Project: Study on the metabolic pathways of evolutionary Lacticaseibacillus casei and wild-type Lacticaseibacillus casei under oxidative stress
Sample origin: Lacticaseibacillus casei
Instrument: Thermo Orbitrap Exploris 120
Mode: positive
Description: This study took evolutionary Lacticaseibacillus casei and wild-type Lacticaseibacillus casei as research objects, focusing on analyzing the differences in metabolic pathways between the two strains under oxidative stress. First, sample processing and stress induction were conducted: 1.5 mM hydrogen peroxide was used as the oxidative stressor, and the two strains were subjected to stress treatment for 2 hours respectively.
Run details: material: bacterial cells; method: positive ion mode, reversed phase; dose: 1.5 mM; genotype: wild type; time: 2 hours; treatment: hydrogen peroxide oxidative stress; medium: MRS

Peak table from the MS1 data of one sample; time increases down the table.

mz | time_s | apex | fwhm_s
324.059 | 56 | 1.1e7 | 2
110.020 | 56 | 2.9e6 | 1
152.057 | 56 | 1.0e7 | 2
244.093 | 56 | 4.9e6 | 3
264.108 | 56 | 3.6e6 | 2
375.151 | 56 | 2.2e6 | 2
305.135 | 56 | 3.6e6 | 2
203.103 | 57 | 4.3e6 | 2
217.129 | 57 | 3.2e6 | 2
274.187 | 57 | 2.5e6 | 2
130.098 | 57 | 6.9e6 | 1
233.113 | 57 | 6.3e6 | 2
310.113 | 57 | 6.1e6 | 1
146.092 | 57 | 4.1e6 | 2
373.172 | 57 | 3.5e6 | 2
404.178 | 57 | 3.5e6 | 2
162.076 | 57 | 3.4e6 | 2
688.102 | 57 | 3.2e6 | 1
228.098 | 57 | 2.3e6 | 2
333.141 | 57 | 2.1e6 | 2
391.146 | 57 | 2.1e6 | 2
248.124 | 57 | 2.1e6 | 2
275.135 | 57 | 1.9e6 | 2
194.619 | 57 | 1.9e6 | 1
390.162 | 57 | 1.9e6 | 1
330.060 | 57 | 1.5e7 | 1
286.151 | 57 | 1.3e7 | 2
175.024 | 57 | 1.3e7 | 2
301.151 | 57 | 1.3e7 | 2
307.033 | 57 | 1.2e7 | 2
231.098 | 57 | 1.1e7 | 2
262.140 | 57 | 1.1e7 | 2
258.109 | 57 | 1.0e7 | 2
245.077 | 57 | 1.0e7 | 2
193.034 | 57 | 9.7e6 | 2
388.183 | 57 | 9.5e6 | 2
147.029 | 57 | 9.3e6 | 2
171.076 | 57 | 8.2e6 | 2
343.161 | 57 | 8.1e6 | 2
189.123 | 57 | 7.8e6 | 2
420.173 | 57 | 7.8e6 | 2
176.092 | 57 | 7.0e6 | 2
228.146 | 57 | 6.8e6 | 2
446.188 | 57 | 6.2e6 | 2
217.082 | 57 | 6.2e6 | 2
113.035 | 57 | 6.1e6 | 2
574.247 | 57 | 6.1e6 | 2
331.161 | 57 | 6.0e6 | 2
213.016 | 57 | 5.9e6 | 2
200.619 | 57 | 5.3e6 | 2
272.640 | 57 | 5.2e6 | 2
445.204 | 57 | 5.2e6 | 2
522.187 | 57 | 5.1e6 | 2
195.123 | 57 | 5.0e6 | 2
249.145 | 57 | 4.9e6 | 1
560.231 | 57 | 4.9e6 | 2
332.076 | 57 | 4.8e6 | 2
208.064 | 57 | 4.6e6 | 2
321.093 | 57 | 4.5e6 | 2
189.098 | 57 | 4.5e6 | 2
227.066 | 57 | 4.4e6 | 2
174.113 | 57 | 4.3e6 | 2
320.145 | 57 | 4.3e6 | 3
347.156 | 57 | 4.2e6 | 2
372.188 | 57 | 4.2e6 | 2
556.092 | 57 | 4.1e6 | 2
144.066 | 57 | 4.1e6 | 2
169.061 | 57 | 4.0e6 | 2
174.118 | 57 | 3.9e6 | 2
144.605 | 57 | 3.8e6 | 2
167.110 | 57 | 3.7e6 | 2
519.205 | 57 | 3.7e6 | 2
333.213 | 57 | 3.6e6 | 2
354.097 | 57 | 3.5e6 | 2
247.140 | 57 | 3.5e6 | 2
462.183 | 57 | 3.5e6 | 2
410.184 | 57 | 3.4e6 | 2
157.013 | 57 | 3.4e6 | 2
216.626 | 57 | 3.3e6 | 2
416.196 | 57 | 3.2e6 | 2
289.151 | 57 | 3.2e6 | 2
238.618 | 57 | 3.2e6 | 2
268.103 | 57 | 3.1e6 | 2
307.084 | 57 | 3.1e6 | 2
164.092 | 57 | 3.1e6 | 1
515.139 | 57 | 3.0e6 | 2
303.203 | 57 | 3.0e6 | 2
319.161 | 57 | 3.0e6 | 2
257.143 | 57 | 3.0e6 | 2
538.218 | 57 | 2.9e6 | 2
432.172 | 57 | 2.9e6 | 2
166.072 | 57 | 2.8e6 | 1
363.151 | 57 | 2.8e6 | 3
275.171 | 57 | 2.8e6 | 2
274.140 | 57 | 2.8e6 | 2
292.150 | 57 | 2.7e6 | 1
145.109 | 57 | 2.7e6 | 1
343.173 | 57 | 2.6e6 | 2
250.128 | 57 | 2.5e6 | 1
352.664 | 57 | 2.5e6 | 2
